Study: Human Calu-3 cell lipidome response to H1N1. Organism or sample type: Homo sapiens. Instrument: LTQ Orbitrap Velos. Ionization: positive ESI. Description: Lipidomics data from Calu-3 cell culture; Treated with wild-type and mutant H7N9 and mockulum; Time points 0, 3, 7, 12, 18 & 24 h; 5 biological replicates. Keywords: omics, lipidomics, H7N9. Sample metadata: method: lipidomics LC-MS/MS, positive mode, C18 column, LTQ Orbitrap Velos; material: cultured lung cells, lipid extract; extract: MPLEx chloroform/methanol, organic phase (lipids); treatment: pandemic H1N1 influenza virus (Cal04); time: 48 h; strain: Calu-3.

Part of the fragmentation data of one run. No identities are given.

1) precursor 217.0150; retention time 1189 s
# m/z	Height (%)
111.043	3.7
114.090	4.3
138.991	3.5
155.068	10.8
157.095	2.9
173.078	7.0
175.982	1.3
177.006	8.7
187.001	2.0
217.015	100.0

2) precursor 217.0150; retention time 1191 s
# m/z	Height (%)
115.000	9.0
146.976	9.3
154.987	26.9
157.072	100.0
158.054	4.9
159.168	3.8
173.053	34.5
176.076	20.2
185.108	3.7
199.070	50.3

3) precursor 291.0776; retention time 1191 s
# m/z	Height (%)
95.084	26.4
109.100	25.3
121.100	16.9
123.115	17.7
135.114	14.1
179.104	37.7
207.973	19.0
273.122	15.2
289.092	18.3
291.077	100.0

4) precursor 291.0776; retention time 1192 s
# m/z	Height (%)
151.075	13.7
179.139	21.0
194.201	9.2
207.070	11.0
231.144	23.2
233.059	14.8
235.255	32.4
245.216	38.9
273.155	100.0
274.326	17.5

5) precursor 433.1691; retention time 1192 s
# m/z	Height (%)
98.983	100.0
207.171	4.1
208.950	24.2
210.947	32.4
222.973	85.2
224.976	5.7
320.915	6.8
322.912	4.5
431.153	19.0
433.174	49.8

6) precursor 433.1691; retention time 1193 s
# m/z	Height (%)
208.950	6.4
210.956	7.0
295.116	4.4
318.879	13.1
320.894	100.0
322.884	84.6
377.148	9.0
415.342	5.7
416.260	4.7
431.151	7.0

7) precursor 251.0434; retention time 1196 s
# m/z	Height (%)
109.075	8.6
117.020	14.3
123.007	14.2
167.218	6.8
175.021	41.4
191.154	10.9
193.241	13.8
205.205	7.8
215.153	19.4
233.154	100.0

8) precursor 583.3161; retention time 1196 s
# m/z	Height (%)
98.983	10.5
155.008	100.0
219.170	17.4
273.175	26.5
317.059	10.1
341.300	69.7
437.199	11.8
471.117	16.7
498.249	10.9
527.095	14.2

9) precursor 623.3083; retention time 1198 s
# m/z	Height (%)
282.940	7.6
381.343	3.3
443.294	100.0
605.399	14.4

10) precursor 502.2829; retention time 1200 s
# m/z	Height (%)
95.084	3.8
120.964	57.4
121.099	3.6
135.115	3.5
164.006	32.5
195.000	4.9
265.249	3.5
339.284	100.0
361.266	4.9
459.242	14.1

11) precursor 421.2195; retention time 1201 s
# m/z	Height (%)
95.084	14.2
98.983	13.2
109.100	13.3
123.115	12.6
133.084	23.7
141.089	25.2
155.008	100.0
227.038	11.5
321.139	30.0
389.251	74.1

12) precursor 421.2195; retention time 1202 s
# m/z	Height (%)
155.001	12.7
239.195	7.1
267.243	9.6
363.373	6.4
375.416	8.9
380.042	6.1
385.266	10.1
389.253	100.0
403.248	63.8
404.317	9.6
